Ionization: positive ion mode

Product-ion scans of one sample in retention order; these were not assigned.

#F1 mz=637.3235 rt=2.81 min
strong (>30%): 343.1651 344.1746 637.3228
medium (5-30%): 180.1041 329.1486 345.1770 469.2573 470.2605 512.2405 633.8420 634.3401
weak (<5%): 126.0904 133.0865 151.0379 271.1455 346.1727 387.2123 396.2248 468.2548 513.2409 634.8429 635.3363

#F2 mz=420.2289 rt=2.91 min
strong (>30%): 295.1451
medium (5-30%): 126.0923 296.1472 299.0548
weak (<5%): 83.0856 164.0700 180.1032 181.0673 183.1166 197.1337 203.1085 222.1165 235.1246 236.1283 270.0497 277.1335 278.1384 281.0459 284.0304 297.1526 417.3484 418.3352

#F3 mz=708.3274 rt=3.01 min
strong (>30%): 151.0390 613.2902 614.2968
medium (5-30%): 180.1007 349.1078 379.1153 396.1835 410.1956 411.2006 611.2743 615.2988 706.3831 708.3276
weak (<5%): 137.0626 168.1025 295.1419 352.1233 397.1860 412.1949 489.3193 612.2858 691.3704

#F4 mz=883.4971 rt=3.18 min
strong (>30%): 343.1660 468.2510 591.3185 593.3339 594.3367 760.4279 883.4953
medium (5-30%): 180.1014 344.1704 456.2501 466.2356 469.2530 581.3348 592.3224 595.3428 635.3453 758.4167 759.4136 761.4286 881.4827
weak (<5%): 582.3423 633.3292

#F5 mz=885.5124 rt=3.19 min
strong (>30%): 468.2503 593.3330 885.5118
medium (5-30%): 180.1019 343.1663 456.2506 469.2534 581.3316 594.3369 760.4286 761.4329 883.4940
weak (<5%): 344.1702 457.2550 466.2354 470.2570 582.3395 591.3171 592.3217 595.3444 635.3451 762.4354

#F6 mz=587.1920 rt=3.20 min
strong (>30%): 151.0390
medium (5-30%): 137.0600 152.0428 175.0385 180.1021 231.0645 259.0956 283.0989 293.0804 297.1226 311.0951 339.0855 341.1065 399.1227 417.1342 445.1290 462.2011 463.1413 463.2067 464.2172 466.2356 587.1934

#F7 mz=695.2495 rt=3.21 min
strong (>30%): 151.0390
medium (5-30%): 137.0596 152.0427 259.0971 309.1126 471.1462
weak (<5%): 163.0393 175.0759 193.0496 277.0851 293.0816 307.0965 308.1026 321.1140 337.1047 339.1248 347.1282 472.1483 481.1728 483.1751 499.1767 595.3489

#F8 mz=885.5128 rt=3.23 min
strong (>30%): 593.3304 885.5098
medium (5-30%): 151.0411 180.1023 343.1626 456.2463 466.2328 468.2490 469.2522 591.3121 592.3361 594.3385 758.4036 760.4296 761.4277 762.4214 883.4918
weak (<5%): 470.2633 511.1010 529.3530 582.3275 595.3386

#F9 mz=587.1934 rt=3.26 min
strong (>30%): 137.0589 151.0392
medium (5-30%): 131.0487 152.0424 175.0402 180.1032 199.0393 231.0661 281.0806 283.0964 293.0808 297.1142 311.0920 321.1136 339.0870 417.1346 429.1328 463.1406 466.2322 553.1834 558.0176 587.1946

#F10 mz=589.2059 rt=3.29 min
strong (>30%): 151.0391
medium (5-30%): 137.0597 152.0425 180.1012 189.0552 231.0648 297.1141 311.0919 339.0870 466.2350 558.0211
weak (<5%): 168.1007 219.0629 283.0962 301.1591 313.1105 321.1103 417.1341 419.1466 462.2037 464.1470 464.2173

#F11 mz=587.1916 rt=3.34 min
strong (>30%): 151.0392 558.0164 585.3767
medium (5-30%): 137.0593 147.0438 152.0416 162.1118 168.0999 180.1038 285.1161 299.0544 311.0923 362.1129 391.1178 447.1943 463.1360 463.2014 464.2169 466.2344 475.9967
weak (<5%): 311.1291 584.3066

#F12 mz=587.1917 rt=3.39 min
strong (>30%): 151.0390
medium (5-30%): 152.0424 255.1018 283.0962 284.0997 407.1484
weak (<5%): 137.0590 195.0809 202.0818 223.0758 224.0809 227.1083 240.0785 256.1060 327.1664 389.1381 390.1406 408.1530 409.1557 558.0203 584.1624 585.1591

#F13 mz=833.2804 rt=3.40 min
strong (>30%): 151.0390
medium (5-30%): 152.0420 153.0538 259.0975 325.1088 681.2340 682.2366
weak (<5%): 137.0592 151.0751 180.1013 287.0906 339.1204 363.1273 400.3571 497.1586 513.1884 515.1720 529.1915 543.2934 545.3124 663.2272 683.2416

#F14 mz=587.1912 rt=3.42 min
strong (>30%): 151.0390
medium (5-30%): 137.0600 152.0428 180.1008 195.0797 233.0809 255.1022 283.0966 284.1017 327.1719 407.1502 558.0155
weak (<5%): 153.0446 181.1068 202.0896 223.0770 227.1094 240.0798 256.1044 257.1160 466.2361 585.3554

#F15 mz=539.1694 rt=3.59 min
strong (>30%): 151.0392
medium (5-30%): 137.0597 175.0760 191.0702 303.1006 317.1186 321.1128 333.1103 335.1281 349.1429 359.1280 539.1698
weak (<5%): 152.0442 163.0757 187.0773 201.0916 307.0935 315.0987 318.1201 322.1141 347.1266 537.3429

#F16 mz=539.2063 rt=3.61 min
strong (>30%): 151.0391
medium (5-30%): 137.0599 175.0756 191.0701 317.1175 321.1122 333.1115 335.1285 347.1288 349.1428 359.1268 415.1178
weak (<5%): 152.0422 163.0757 187.0744 201.0914 217.0854 303.1013 307.0972 318.1215 322.1162 348.1335

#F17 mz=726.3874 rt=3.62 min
strong (>30%): 151.0390 180.1011 416.1987 430.2692 431.2734 541.2819 601.3024 726.3842
medium (5-30%): 137.0594 152.0424 181.1034 294.1881 297.1106 305.1881 324.1381 417.2004 432.2818 542.2844 583.2894 602.3017 666.3666 723.2772

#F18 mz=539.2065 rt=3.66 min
strong (>30%): 137.0601 151.0388 191.0707 317.1182 321.1126 333.1129
medium (5-30%): 138.0632 163.0756 175.0752 187.0753 201.0912 303.1006 307.0971 313.0865 318.1205 322.1171 334.1157 335.1271 347.1281 348.1327 349.1423 359.1277

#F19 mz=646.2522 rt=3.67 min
strong (>30%): 297.1124
medium (5-30%): 137.0597 175.0756 187.0756 201.0906 298.1155 299.1250 303.1024 321.1123 333.1119 335.1278 347.1279 521.1956
weak (<5%): 265.0861 277.0865 291.1024 307.0963 309.1136 317.1179 323.1273 336.1296 349.1431

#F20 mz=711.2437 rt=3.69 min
strong (>30%): 151.0393 367.1522
medium (5-30%): 137.0602 152.0436 368.1553
weak (<5%): 153.0533 187.0735 259.0969 297.1110 339.1241 357.1178 365.1382 369.1570 385.1086 385.1629 386.1106 417.1307 481.1638 544.2825 545.2834 562.2892 563.2969

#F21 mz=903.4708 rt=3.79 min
strong (>30%): 903.4727
medium (5-30%): 151.0394
weak (<5%): 138.0616 168.0675 180.1026 187.0768 204.0874 274.0921 375.1390 471.3189 597.3264 615.3145 681.4026 901.4627

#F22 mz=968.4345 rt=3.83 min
strong (>30%): 822.3958 823.3996
medium (5-30%): 147.0452 151.0408 396.1807 397.1828 413.2678 465.2391 820.3808 824.4028 968.4393
weak (<5%): 168.0655 204.0855 274.0942 410.1925 579.3062 613.2961 670.3577 816.3862 817.3785 821.3855 825.4031

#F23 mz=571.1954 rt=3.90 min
strong (>30%): 137.0604 151.0385 362.1146 388.1333
medium (5-30%): 131.0491 152.0445 175.0379 259.0935 279.0984 293.0810 337.1048 389.1371 390.1428 401.1367 408.1244 413.2397 432.1173 445.1255 523.2983 525.1915 569.1836 571.1904

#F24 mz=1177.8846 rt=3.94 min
strong (>30%): 357.2795
medium (5-30%): 358.2831 375.2887 376.2925
weak (<5%): 121.0307 126.0540 138.0553 151.0412 168.0653 181.1234 186.0772 189.1613 204.0865 215.1811 243.2100 274.0935 292.1027 339.2663 340.2699 359.2809 366.1375 749.5759

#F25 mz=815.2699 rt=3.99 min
strong (>30%): 151.0394 153.0549 497.1604
medium (5-30%): 152.0431 180.1031 301.1097 303.1714 309.2599 311.0918 327.0874 355.2606 373.2743 391.2846 413.2662 429.2420 498.1606 499.1726 539.1664 595.3469 624.3738 662.2122 663.2203

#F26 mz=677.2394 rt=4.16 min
strong (>30%): 137.0597 151.0394 293.0821 325.1076 337.1440 364.1307
medium (5-30%): 153.0563 191.0695 265.0872 294.0865 297.1123 307.0955 319.0964 326.1104 339.1196 351.1209 363.1235 365.1354 526.1988 527.2046 528.2077 677.2410

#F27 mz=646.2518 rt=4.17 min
strong (>30%): 137.0602 187.0756 201.0915 297.1129 335.1281
medium (5-30%): 175.0756 265.0883 291.1006 298.1151 299.1261 303.1020 307.0952 309.1111 317.1167 321.1118 323.1272 333.1134 334.1169 347.1275 349.1430 521.1962 522.1994

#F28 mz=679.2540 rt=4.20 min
strong (>30%): 137.0600 151.0390 351.1571 364.1305 526.1962 527.2056
medium (5-30%): 153.0538 159.0425 191.0704 297.1126 325.1071 348.1468 352.1594 362.1155 363.1219 365.1352 385.1341 401.1387 403.1459 524.1824 525.1902 677.2409

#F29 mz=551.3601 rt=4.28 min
strong (>30%): 136.1116 180.1014 259.1799
medium (5-30%): 109.0983 134.0954 137.0590 137.1154 149.1325 181.1044 260.1841 299.1769 300.1810 301.1893 305.1854 425.2645 426.2728 548.3683 549.3654 549.4199
weak (<5%): 151.0419 305.1427 315.2055

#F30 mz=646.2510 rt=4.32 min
strong (>30%): 137.0602 187.0754 201.0911 291.1016 297.1115 321.1117 333.1126 335.1275
medium (5-30%): 202.0916 277.0856 298.1137 299.1279 303.1042 307.0952 309.1146 320.1034 323.1271 336.1321 347.1281 349.1475 357.2802 521.1942

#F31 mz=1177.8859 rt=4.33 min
strong (>30%): 357.2795
medium (5-30%): 339.2691 358.2829 375.2901 785.5925 786.5960
weak (<5%): 340.2726 359.2863 376.2933 393.3007 767.5823 768.5853 787.5988

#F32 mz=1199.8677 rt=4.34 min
strong (>30%): 415.2827
medium (5-30%): 413.2663 416.2859 433.2934 807.5742 808.5773
weak (<5%): 414.2709 417.2888 434.2967 809.5803

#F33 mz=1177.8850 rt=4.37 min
strong (>30%): 357.2798
medium (5-30%): 138.0558 168.0670 204.0865 339.2690 358.2821 366.1385 375.2902 376.2924 785.5986 786.5982
weak (<5%): 151.0349 183.1514 274.0930 340.2804 355.2632 359.2945 373.2759 393.2980 413.2654 499.1747 844.4990

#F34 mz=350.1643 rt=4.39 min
strong (>30%): 137.0601 160.9914 175.1114
medium (5-30%): 105.0706 123.0433 133.0652 138.0645 147.1180 147.9830 157.1022 159.0412 165.9945 179.0024 197.0122 203.0829 207.1379 266.0835 283.0296 284.0942 298.0513 316.0622 334.0735

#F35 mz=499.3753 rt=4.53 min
strong (>30%): 121.1005 123.0445 133.1043 139.0755 147.1178 151.0375 159.1154 161.1338 189.0953 221.1537 223.1463 311.1463 485.3657 497.2968 497.3644
medium (5-30%): 145.1041 251.1814

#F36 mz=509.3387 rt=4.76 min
strong (>30%): 384.2541
medium (5-30%): 219.1752 328.1894 385.2577 509.3374
weak (<5%): 83.0858 126.0908 137.0597 165.0916 168.1007 171.0821 177.0925 192.0496 203.1064 203.1405 221.1164 231.1753 293.1857 325.1408 327.1844 329.1922 386.2654

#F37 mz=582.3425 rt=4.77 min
strong (>30%): 146.0600 162.0552 190.0492 208.0609
medium (5-30%): 147.0631 191.0539 357.2780 358.2781 558.0137
weak (<5%): 147.1168 148.0392 149.1322 161.1302 163.0589 201.1656 209.0646 215.1883 221.1543 247.1703 275.2030 322.2041 431.3508

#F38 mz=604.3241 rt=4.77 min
strong (>30%): 230.0430 604.3245
medium (5-30%): 231.0491
weak (<5%): 147.0422 232.0378 256.2630 341.3085 355.1991 602.3008

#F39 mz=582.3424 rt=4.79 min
strong (>30%): 162.0552 190.0496 208.0604
medium (5-30%): 146.0601 163.0589 191.0524 209.0642 357.2794 358.2811
weak (<5%): 135.1163 144.0433 149.1332 161.1329 189.1638 193.1212 201.1620 210.0626 215.1777 221.1537 247.1696 261.1849 275.1987

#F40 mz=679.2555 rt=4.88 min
strong (>30%): 325.1426
medium (5-30%): 151.0383 261.0896 293.1158 307.1285 310.1201 326.1449 371.1277 677.2402 677.3774
weak (<5%): 137.0590 152.0427 201.0905 202.0966 275.1152 327.1522 353.1343 363.1292 364.1341 509.1868 527.2029 679.2504

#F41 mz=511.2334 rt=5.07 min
strong (>30%): 511.2346
medium (5-30%): 452.2225 467.3483 468.3569
weak (<5%): 121.0998 135.1185 145.0986 161.1332 171.1189 393.2108 412.2040 438.2070 451.2284 453.2273 493.2167 508.3511 509.3383

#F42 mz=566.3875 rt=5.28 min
strong (>30%): 165.0914
medium (5-30%): 166.0960 177.0925 188.0720 427.3604
weak (<5%): 149.0949 151.0752 159.0926 167.0963 174.0553 179.1043 191.1068 205.0982 205.1192 219.1389 251.1980 358.2898 371.2987 390.1401 428.3568 429.3636 563.3693

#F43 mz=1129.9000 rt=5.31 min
strong (>30%): 359.2949
medium (5-30%): 341.2844 360.2984
weak (<5%): 149.1324 163.1485 169.1223 177.1639 191.1798 195.1385 209.1538 223.1695 237.1854 245.2268 249.1855 263.2012 277.2160 323.2738 342.2880 361.3013 699.5703 735.5912 753.6031

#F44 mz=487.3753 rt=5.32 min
strong (>30%): 487.3761
medium (5-30%): 187.0362 321.2732 485.3212
weak (<5%): 109.1041 121.1001 133.0991 135.1163 147.1184 225.1273 322.2897 381.2647 383.2646 399.2802 400.2824 435.2964 436.3042 462.2961 469.3503 471.3573 473.3545 484.3393

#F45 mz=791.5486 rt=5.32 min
strong (>30%): 415.2526 433.2631 451.2743 791.5497
medium (5-30%): 359.2950 360.2966 397.2419 416.2562 434.2661 452.2768 453.2852 755.5288 756.5321
weak (<5%): 149.1331 227.1991 357.2837 398.2443 399.2885 417.2572 435.2650 455.3099 773.5383

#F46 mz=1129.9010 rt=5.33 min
strong (>30%): 359.2950
medium (5-30%): 323.2739 341.2844 360.2983
weak (<5%): 135.1171 149.1326 163.1484 169.1226 177.1641 191.1798 195.1382 205.1956 209.1538 223.1696 237.1850 245.2266 249.1852 263.2012 277.2169 342.2878 361.3012 699.5718

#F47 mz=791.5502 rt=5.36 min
strong (>30%): 415.2518 433.2637 451.2731 791.5473
medium (5-30%): 357.2807 359.2911 397.2403 416.2554 434.2674 452.2772 487.3764
weak (<5%): 111.0790 149.1300 189.1618 398.2383 399.3305 415.1948 417.2542 435.2693 453.2752 469.2814 488.3842

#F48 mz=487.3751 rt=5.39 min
strong (>30%): 487.3771
medium (5-30%): 95.0854 203.1062 229.1574 397.2429 485.2962 485.3207
weak (<5%): 305.2306 421.2682 425.3414 435.2928

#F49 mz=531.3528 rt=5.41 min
strong (>30%): 531.3572
medium (5-30%): 79.0524 135.1147 219.1764 404.1826 408.2137 433.2615 529.3087 529.3542 529.8193
weak (<5%): 351.0918 382.2637 510.3235 528.3293

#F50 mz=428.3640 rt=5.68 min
strong (>30%): 165.0908 187.1234
medium (5-30%): 188.1264 324.3282 428.3629
weak (<5%): 121.1016 137.0953 149.0999 151.0747 159.1150 161.1328 166.0910 177.1638 201.1665 204.1518 205.1196 215.1778 337.2035 353.1772 371.1885 373.1854 410.3092

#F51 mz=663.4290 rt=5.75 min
strong (>30%): 663.4292
medium (5-30%): 339.1233 340.1302
weak (<5%): 137.0597 151.0757 203.1068 217.0913 310.1194 320.1256 325.1013 327.1589 341.1357 342.1383 367.2998 605.4247 606.4256 622.0176

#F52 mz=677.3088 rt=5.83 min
strong (>30%): 159.0421 349.1415 351.1553 677.3088
medium (5-30%): 160.0454 213.0905 350.1480 352.1610
weak (<5%): 214.0932 321.1445 327.1611 343.2236 353.1624 364.1284 367.1467 552.3087 675.2881 675.4424 675.5143

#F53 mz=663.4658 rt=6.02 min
strong (>30%): 663.4650
medium (5-30%): 151.0781 622.0288
weak (<5%): 168.1031 351.1545

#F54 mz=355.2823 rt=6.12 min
strong (>30%): 355.2816
medium (5-30%): 160.1004
weak (<5%): 69.0709 100.0757 115.9624 131.0026 135.1149 173.0780 173.1059 174.1161 199.0267 230.1429 317.1810

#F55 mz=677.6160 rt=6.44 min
strong (>30%): 349.2711 350.3033
medium (5-30%): 351.3055 353.2647
weak (<5%): 140.0661 347.1988 347.2633 349.2124 352.2791 352.3163 357.1828 641.4015 674.4499 675.3511 675.4189

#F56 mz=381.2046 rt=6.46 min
strong (>30%): 116.9721 126.9664 131.0002 156.9797 158.9950 170.9946 173.0099 174.9904 176.9852 184.9860 185.0106 189.0059 199.0016 199.0273 295.1357 299.1498
medium (5-30%): 145.0150 157.0151 177.0020 187.0085 195.0676 213.0415

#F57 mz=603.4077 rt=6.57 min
strong (>30%): 317.2008 603.4075
medium (5-30%): 140.0705 281.1799 299.1890 325.2134 337.2041 601.3577 601.4111
weak (<5%): 299.1214 318.2045 319.1898 326.2192 327.1679 328.1704 355.2182 479.3227 523.4000 545.3919 600.3813 600.4273 601.2984

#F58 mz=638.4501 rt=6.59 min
strong (>30%): 620.4393 638.4485
medium (5-30%): 142.9392 148.0739 216.1003 315.1685 341.1846 342.1872 621.4429 636.4405
weak (<5%): 240.0958 283.2649 311.2976 335.1652 337.2062 343.1997 365.1879 495.3551 622.4502 635.4376 635.4884 636.3793

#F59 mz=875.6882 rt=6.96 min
strong (>30%): 449.3394 467.3497
medium (5-30%): 450.3422 468.3528 519.2607
weak (<5%): 449.2679 451.3472 469.3582 520.2650

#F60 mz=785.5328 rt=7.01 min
strong (>30%): 785.5317
medium (5-30%): 355.2607 357.2777 395.2565 413.2664 471.3820
weak (<5%): 148.0020 255.2304 309.2799 385.3531 396.2600 414.2715 589.2551 782.5298 783.4252 783.4890

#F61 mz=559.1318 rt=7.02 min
strong (>30%): 559.1313
weak (<5%): 95.0857 105.0668 161.1294 164.0108 181.0889 185.9888 223.0634 224.0662 225.0403 268.9997 283.0532 295.1542 301.2149 311.2212 337.2318 355.0667 357.0715 432.3525 557.3384 557.3927 557.4609

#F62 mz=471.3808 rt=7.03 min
strong (>30%): 187.0373 471.3773
medium (5-30%): 188.0408 205.0480 251.0476 307.1106 363.1755 469.3298 469.4335
weak (<5%): 163.1519 224.9848

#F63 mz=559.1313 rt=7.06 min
strong (>30%): 559.1348
medium (5-30%): 95.0864 119.0867 120.9660 121.1047 164.0071 217.1976 279.2269 281.1694 301.2177 309.2019 339.2466 357.1471 472.2800 556.4072 557.3798 557.4534
